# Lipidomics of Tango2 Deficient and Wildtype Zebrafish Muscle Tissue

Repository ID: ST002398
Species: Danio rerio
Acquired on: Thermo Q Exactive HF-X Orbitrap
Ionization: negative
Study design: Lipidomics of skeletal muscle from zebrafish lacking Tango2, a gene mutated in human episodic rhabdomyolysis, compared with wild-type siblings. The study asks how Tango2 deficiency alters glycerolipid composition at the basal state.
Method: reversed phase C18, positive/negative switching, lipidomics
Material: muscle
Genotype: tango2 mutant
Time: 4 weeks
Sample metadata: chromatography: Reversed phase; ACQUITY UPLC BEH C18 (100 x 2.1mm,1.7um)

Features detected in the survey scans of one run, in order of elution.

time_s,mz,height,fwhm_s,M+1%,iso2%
440,802.5658,4.6e5,8,-,-
440,365.0035,4.0e5,24,-,-
440,539.7880,3.2e5,23,-,-
441,927.5076,2.6e6,9,78,26
441,218.8752,2.4e6,7,-,-
441,337.2061,1.6e6,8,-,-
441,219.8918,1.2e6,7,-,-
441,221.8888,1.1e6,7,-,-
441,297.1530,9.5e5,9,-,-
441,1641.0337,9.4e5,5,-,-
441,286.9929,7.9e5,9,-,-
441,301.6749,7.0e5,11,-,-
441,327.2336,5.8e5,12,-,-
441,881.5249,4.6e5,8,-,-
441,868.5659,4.3e5,22,-,-
441,205.8395,3.3e5,16,-,-
441,535.7944,3.1e5,15,-,-
442,293.1800,5.4e6,11,13,-
442,1573.0789,4.6e6,7,98,51
442,429.1553,3.6e6,8,23,37
442,309.1749,3.5e6,9,17,85
442,325.1851,3.4e6,11,26,-
442,427.1547,2.8e6,8,-,-
442,426.1560,2.7e6,8,-,-
442,423.1568,2.4e6,8,-,-
442,353.2012,2.3e6,9,21,-
442,339.2006,2.2e6,11,-,-
442,473.2838,2.1e6,13,27,-
442,472.1193,2.0e6,13,-,-
442,428.1563,1.8e6,8,-,-
442,397.2274,1.8e6,9,-,-
442,841.5065,1.7e6,7,69,-
442,402.1643,1.5e6,9,-,-
442,442.1113,1.4e6,8,-,-
442,461.1454,1.3e6,9,-,-
442,730.2735,1.3e6,9,-,-
442,459.1472,1.2e6,7,-,-
442,321.2109,1.1e6,11,-,-
442,455.1466,1.0e6,8,-,-
442,458.1459,1.0e6,8,-,-
442,661.4415,1.0e6,8,55,-
442,441.2532,9.6e5,8,-,-
442,381.2324,8.9e5,8,-,-
442,463.1474,6.5e5,8,-,-
442,468.1876,6.1e5,7,-,-
442,404.1614,5.8e5,7,-,-
442,485.2805,5.8e5,7,-,-
442,411.0061,5.4e5,27,-,-
442,301.6909,5.4e5,7,-,-
442,382.1824,5.0e5,7,-,-
442,855.0939,4.6e5,25,-,-
442,457.1448,4.4e5,7,-,-
442,465.3413,4.2e5,8,-,-
442,381.1956,4.1e5,8,-,-
442,529.3054,3.7e5,7,-,-
444,860.5689,4.8e6,8,53,-
444,826.5620,3.0e6,7,46,-
444,697.4919,1.7e6,5,-,-
444,535.4747,1.3e6,11,-,-
444,425.1550,1.3e6,8,-,-
444,844.5752,1.3e6,8,-,-
444,715.6137,1.1e6,11,66,48
444,470.1991,1.0e6,8,-,-
444,732.2721,1.0e6,9,-,-
444,454.1356,9.6e5,11,-,-
444,479.3573,9.5e5,13,47,-
444,481.4272,9.0e5,15,-,-
444,712.4611,8.5e5,7,-,-
444,763.6100,8.5e5,8,-,-
444,521.4588,8.0e5,12,40,-
444,474.1931,7.4e5,8,-,-
444,770.5368,7.3e5,16,-,-
444,425.2586,6.8e5,12,-,-
444,379.3228,6.7e5,11,-,-
444,928.5979,5.9e5,8,-,-
444,456.1326,5.8e5,12,-,-
444,796.0857,5.5e5,42,-,-
444,381.1338,5.4e5,23,-,-
444,523.4746,5.4e5,17,-,-
444,579.5011,5.2e5,9,-,-
444,703.4733,4.7e5,12,-,-
444,397.3331,4.7e5,15,-,-
444,537.4902,4.6e5,9,-,-
444,216.9829,3.3e5,93,-,-
445,283.2650,5.3e6,9,19,-
445,765.4743,4.3e6,8,47,15
445,309.2807,3.2e6,7,-,-
445,735.5844,3.1e6,9,48,35
445,810.4877,1.5e6,8,48,55
445,623.4389,1.2e6,9,-,-
445,888.5049,1.2e6,8,-,-
445,1596.0337,1.1e6,5,87,-
445,800.5468,1.0e6,5,-,-
445,762.6015,1.0e6,12,-,-
445,367.2414,8.0e5,5,-,-
445,837.5077,7.8e5,8,-,-
445,669.4612,7.4e5,9,-,-
445,746.6162,6.5e5,15,-,-
445,409.2061,6.5e5,8,-,-
445,453.3958,5.5e5,11,-,-
445,631.5090,4.8e5,5,-,-
445,590.4216,4.7e5,5,-,-
445,752.4911,4.6e5,7,-,-
446,756.4630,2.8e6,9,56,16
446,731.2776,5.0e5,7,-,-
446,564.4032,3.7e5,5,-,-
448,495.4431,2.9e6,8,33,-
448,470.1227,2.0e6,12,25,-
448,474.1162,7.4e5,9,-,-
449,620.3088,4.9e5,8,-,-
449,564.2012,4.3e5,5,-,-
449,566.1987,4.1e5,5,-,-
450,257.8196,1.2e6,19,-,-
450,481.2028,5.8e5,9,-,-
450,496.1035,3.4e5,14,-,-
450,223.8394,2.8e5,20,-,-
452,808.5155,1.7e6,9,51,-
452,459.3280,1.1e6,9,31,-
452,748.4968,8.6e5,9,62,-
452,936.6215,4.0e5,9,-,-
452,387.0248,3.6e5,27,-,-
452,381.0157,2.6e5,18,-,-
453,962.6367,9.2e5,11,50,-
453,734.4762,3.6e5,16,-,-
453,420.9907,2.7e5,18,-,-
454,842.5573,3.7e5,16,-,-
454,902.6139,3.4e5,5,-,-
456,385.0098,2.8e5,22,-,-
457,867.5207,2.5e6,8,50,16
457,863.5091,1.4e6,24,-,-
457,887.5210,8.6e5,8,46,-
457,856.5187,5.4e5,11,-,-
457,1696.0694,5.4e5,5,-,-
457,922.5482,3.6e5,5,-,-
457,855.4970,3.6e5,12,-,-
457,301.6707,3.5e5,12,-,-
457,216.9892,2.9e5,20,-,-
458,852.4857,3.9e6,16,-,-
458,860.5031,1.3e6,9,64,58
458,848.5732,1.0e6,9,-,-
458,938.5212,9.1e5,8,56,-
458,479.4479,6.6e5,8,39,-
458,765.4534,5.2e5,18,55,-
458,782.5002,3.1e5,11,-,-
458,320.9965,2.8e5,15,-,-
460,732.4639,1.9e6,10,42,-
460,588.4318,7.2e5,9,-,-
460,1665.9621,5.7e5,67,-,-
460,491.0488,2.9e5,8,-,-
461,814.5654,5.4e5,37,53,-
461,228.9896,3.0e5,12,-,-
463,862.6051,1.3e6,26,-,-
463,698.2408,4.1e5,5,-,-
463,874.4680,3.2e5,12,-,-
464,818.5582,3.5e6,11,54,18
464,953.5223,2.5e6,8,53,20
464,784.5516,2.1e6,11,64,-
464,817.5046,1.3e6,9,52,-
464,854.5379,1.1e6,7,46,-
464,850.5291,5.5e5,5,74,-
464,815.4907,4.7e5,8,-,-
464,911.1477,3.5e5,8,-,-
465,409.3123,1.7e6,11,30,-
465,858.5326,1.7e6,8,54,-
465,407.2960,6.3e5,5,-,-
465,802.5637,5.4e5,9,-,-
465,436.0279,3.1e5,20,-,-
467,844.5745,2.2e6,10,66,-
467,829.4899,2.0e6,19,-,-
467,810.5678,1.8e6,10,-,-
467,385.3329,7.2e5,39,-,-
467,862.5300,4.9e5,10,-,-
467,960.5138,4.7e5,7,-,-
467,888.6009,3.5e5,9,-,-
468,929.5212,5.4e6,8,51,18
468,863.5262,3.1e6,18,-,-
468,836.5020,2.5e6,10,59,49
468,811.5779,2.1e6,9,47,-
468,914.5182,1.7e6,10,68,-
468,631.4847,6.3e5,5,-,-
468,691.5059,5.4e5,7,-,-
468,206.9726,3.3e5,24,-,-
468,549.4910,3.2e5,8,-,-
468,741.4524,3.2e5,7,-,-
468,715.6142,2.9e5,12,-,-
468,1075.0794,2.8e5,24,-,-
468,599.0509,2.6e5,10,-,-
469,1648.0640,3.0e6,7,116,69
469,1033.4678,7.4e5,10,84,-
469,874.5864,6.0e5,11,-,-
469,301.2177,5.0e5,7,-,-
469,898.4950,5.0e5,8,-,-
469,823.0755,4.1e5,30,-,-
469,248.9960,2.6e5,19,-,-
471,1584.0170,7.0e5,7,133,-
471,509.4586,6.7e5,16,-,-
471,914.6160,6.7e5,11,-,-
471,866.5585,3.6e5,7,-,-
471,415.0174,2.9e5,30,-,-
472,770.5014,1.8e6,10,63,-
